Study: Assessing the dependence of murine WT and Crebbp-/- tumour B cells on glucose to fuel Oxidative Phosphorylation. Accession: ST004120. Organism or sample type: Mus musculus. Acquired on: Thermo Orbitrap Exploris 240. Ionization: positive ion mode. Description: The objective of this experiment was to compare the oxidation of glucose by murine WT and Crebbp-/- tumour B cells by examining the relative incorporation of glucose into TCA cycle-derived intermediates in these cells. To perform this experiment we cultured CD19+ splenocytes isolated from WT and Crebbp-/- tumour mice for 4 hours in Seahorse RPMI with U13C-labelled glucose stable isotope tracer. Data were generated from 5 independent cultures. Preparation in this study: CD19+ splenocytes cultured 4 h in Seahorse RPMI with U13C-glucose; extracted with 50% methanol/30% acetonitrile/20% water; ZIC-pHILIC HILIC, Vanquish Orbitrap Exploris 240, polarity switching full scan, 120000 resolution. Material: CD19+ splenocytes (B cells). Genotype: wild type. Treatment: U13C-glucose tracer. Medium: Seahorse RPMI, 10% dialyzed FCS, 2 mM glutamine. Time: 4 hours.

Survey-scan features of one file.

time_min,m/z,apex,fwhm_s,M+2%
1.53,468.309,2.8e5,6,-
1.53,524.392,2.7e5,9,-
1.53,399.358,2.6e5,7,-
1.53,199.112,2.6e5,15,-
1.53,196.154,2.4e5,4,-
1.53,124.085,1.9e5,6,-
1.53,172.133,1.8e5,7,-
1.53,770.685,1.4e5,8,-
1.53,199.169,1.0e5,7,-
1.53,370.234,9.3e4,4,-
1.54,707.428,5.0e5,7,-
1.54,735.460,4.0e5,11,-
1.54,483.328,3.4e5,10,-
1.54,226.144,3.0e5,6,-
1.54,193.144,3.0e5,5,-
1.54,300.290,2.4e5,17,-
1.54,370.295,1.6e5,6,-
1.54,496.373,1.5e5,6,-
1.56,344.280,9.6e5,5,-
1.56,518.322,9.0e5,9,-
1.56,416.337,6.1e5,5,-
1.56,301.285,2.5e5,5,-
1.56,288.144,1.9e5,6,-
1.56,183.102,1.6e5,11,-
1.56,452.285,1.3e5,13,-
1.56,230.175,1.2e5,6,-
1.56,213.148,1.1e5,9,-
1.57,165.112,9.1e5,4,-
1.57,195.122,7.0e5,4,-
1.57,170.118,6.8e5,4,-
1.57,506.206,6.3e5,4,-
1.57,313.176,6.3e5,7,-
1.57,256.175,6.1e5,3,-
1.57,283.175,4.8e5,4,-
1.57,188.128,4.6e5,7,-
1.57,388.306,4.1e5,4,-
1.57,314.181,3.8e5,3,-
1.57,316.248,3.5e5,4,-
1.57,315.264,3.3e5,3,-
1.57,360.275,3.3e5,3,-
1.57,180.102,2.1e5,14,-
1.57,262.144,1.9e5,19,-
1.57,193.134,1.9e5,8,-
1.57,224.128,1.8e5,22,-
1.57,171.102,1.7e5,9,-
1.57,217.107,1.2e5,15,-
1.57,208.133,1.2e5,36,-
1.57,299.149,1.1e5,7,-
1.59,260.186,9.4e5,4,-
1.59,118.086,8.9e5,5,-
1.59,505.222,8.7e5,4,-
1.59,192.159,8.3e5,8,-
1.59,422.185,7.9e5,4,-
1.59,212.086,5.6e5,10,-
1.59,186.113,5.2e5,12,-
1.59,304.212,4.0e5,4,-
1.59,394.190,3.8e5,4,-
1.59,380.174,3.7e5,4,-
1.59,186.100,3.6e5,6,-
1.59,396.169,2.7e5,6,-
1.59,330.155,2.6e5,6,-
1.59,410.184,2.6e5,4,-
1.59,210.112,2.3e5,11,-
1.59,312.144,2.1e5,5,-
1.59,318.155,2.0e5,5,-
1.59,336.148,1.9e5,5,-
1.59,800.642,1.5e5,4,-
1.59,232.118,1.4e5,5,-
1.59,253.155,1.4e5,35,-
1.59,226.107,1.4e5,5,-
1.59,523.232,1.2e5,8,-
1.59,146.118,1.2e5,8,-
1.59,200.128,1.1e5,10,-
1.60,110.065,8.0e5,6,-
1.60,172.097,6.5e5,4,-
1.60,578.274,6.2e5,15,-
1.60,518.275,3.5e5,10,-
1.60,281.150,2.3e5,5,-
1.60,198.124,2.2e5,5,-
1.60,187.108,2.1e5,18,-
1.60,524.216,2.1e5,7,-
1.60,216.123,1.7e5,8,-
1.60,191.111,1.6e5,10,-
1.60,206.139,1.6e5,6,-
1.60,154.086,1.6e5,12,-
1.60,227.139,1.3e5,15,-
1.62,212.088,8.9e5,10,-
1.62,280.121,4.8e5,8,-
1.62,213.123,4.3e5,21,-
1.62,385.197,3.7e5,7,-
1.62,381.298,3.0e5,10,-
1.62,246.170,2.7e5,6,-
1.62,151.097,2.7e5,12,-
1.62,160.097,2.5e5,14,-
1.62,246.134,1.9e5,10,-
1.62,615.262,1.9e5,12,-
1.62,291.640,1.8e5,12,-
1.62,532.721,1.7e5,6,-
1.62,244.118,1.5e5,10,-
1.62,299.160,1.4e5,15,-
1.62,243.134,1.3e5,7,-
1.62,212.051,1.2e5,26,-
1.62,440.149,1.2e5,5,-
1.62,240.123,1.2e5,6,-
1.62,447.692,1.2e5,11,-
1.62,659.288,1.0e5,6,-
1.62,314.160,8.7e4,5,-
1.62,210.079,8.7e4,5,-
1.62,349.314,8.4e4,6,-
1.63,231.134,3.8e5,16,-
1.63,193.095,2.9e5,13,-
1.63,439.211,1.6e5,7,-
1.63,113.071,1.5e5,26,-
1.63,142.086,1.4e5,11,-
1.63,480.316,1.3e5,9,-
1.63,317.171,1.2e5,14,-
1.63,172.110,1.2e5,13,-
1.65,222.113,4.0e5,23,-
1.65,353.266,2.8e5,8,-
1.65,229.118,1.2e5,12,-
1.65,242.100,1.2e5,5,-
1.65,157.097,1.0e5,19,-
1.65,610.264,9.8e4,9,-
1.65,227.175,7.8e4,22,-
1.65,275.104,6.6e4,17,-
1.66,236.073,6.7e5,23,-
1.66,215.103,1.5e5,18,-
1.66,384.213,1.1e5,10,-
1.66,252.049,1.1e5,20,-
1.66,129.066,1.1e5,23,-
1.66,143.082,7.3e4,26,-
1.66,136.062,7.1e4,13,-
1.66,209.069,6.4e4,7,-
1.66,461.130,5.3e4,16,-
1.68,369.352,1.0e6,17,-
1.68,867.341,2.8e5,16,-
1.68,120.066,2.0e5,18,-
1.68,383.205,1.5e5,13,-
1.68,158.081,1.2e5,11,-
1.68,235.077,1.2e5,15,-
1.68,234.069,1.1e5,7,-
1.68,490.710,9.0e4,11,-
1.68,128.071,7.5e4,9,-
1.68,448.164,6.0e4,21,-
1.68,492.238,5.8e4,13,-
1.69,172.097,9.4e5,7,-
1.69,212.089,9.1e5,22,-
1.69,232.154,6.4e5,6,-
1.69,216.066,3.4e5,20,-
1.69,276.181,2.0e5,8,-
1.69,212.110,1.7e5,9,-
1.69,102.055,1.5e5,20,-
1.69,202.107,1.3e5,29,-
1.69,109.076,1.1e5,15,-
1.69,119.070,6.5e4,21,-
1.69,136.087,5.7e4,4,-
1.69,329.280,5.2e4,9,-
1.69,260.149,4.9e4,12,-
1.71,192.138,9.1e5,18,-
1.71,90.091,6.0e5,41,-
1.71,139.018,9.3e4,19,-
1.71,552.209,6.1e4,11,-
1.71,146.980,6.0e4,25,-
1.73,214.099,1.1e6,18,-
1.73,213.095,1.0e6,18,-
1.73,382.201,7.8e5,15,-
1.73,424.187,5.4e5,23,-
1.73,86.060,4.4e5,24,-
1.73,213.092,3.4e5,20,-
1.73,214.102,2.8e5,17,-
1.73,658.248,2.1e5,17,-
1.73,168.069,1.7e5,21,-
1.73,592.386,1.6e5,14,-
1.73,144.982,1.5e5,22,-
1.73,291.069,1.4e5,15,-
1.73,300.645,1.1e5,13,-
1.73,139.050,9.8e4,10,-
1.73,188.092,9.5e4,32,-
1.73,539.227,8.4e4,12,-
1.73,116.071,7.7e4,32,-
1.73,271.165,7.4e4,30,-
1.73,638.243,6.3e4,13,-
1.73,311.164,5.9e4,11,-
1.73,196.097,5.8e4,14,-
1.74,446.169,6.8e5,16,-
1.74,339.621,5.2e5,25,-
1.74,657.256,4.1e5,18,-
1.74,656.755,2.0e5,11,-
1.74,401.195,1.6e5,14,-
1.74,128.082,1.2e5,27,-
1.74,442.657,1.1e5,15,-
1.74,123.040,1.0e5,17,-
1.74,868.344,9.6e4,13,-
1.74,146.081,7.1e4,11,-
1.74,186.222,6.1e4,15,-
1.74,720.554,5.5e4,8,-
1.76,212.053,1.5e5,16,-
1.76,256.059,1.3e5,37,-
1.76,166.975,1.1e5,31,-
1.76,547.701,8.2e4,20,-
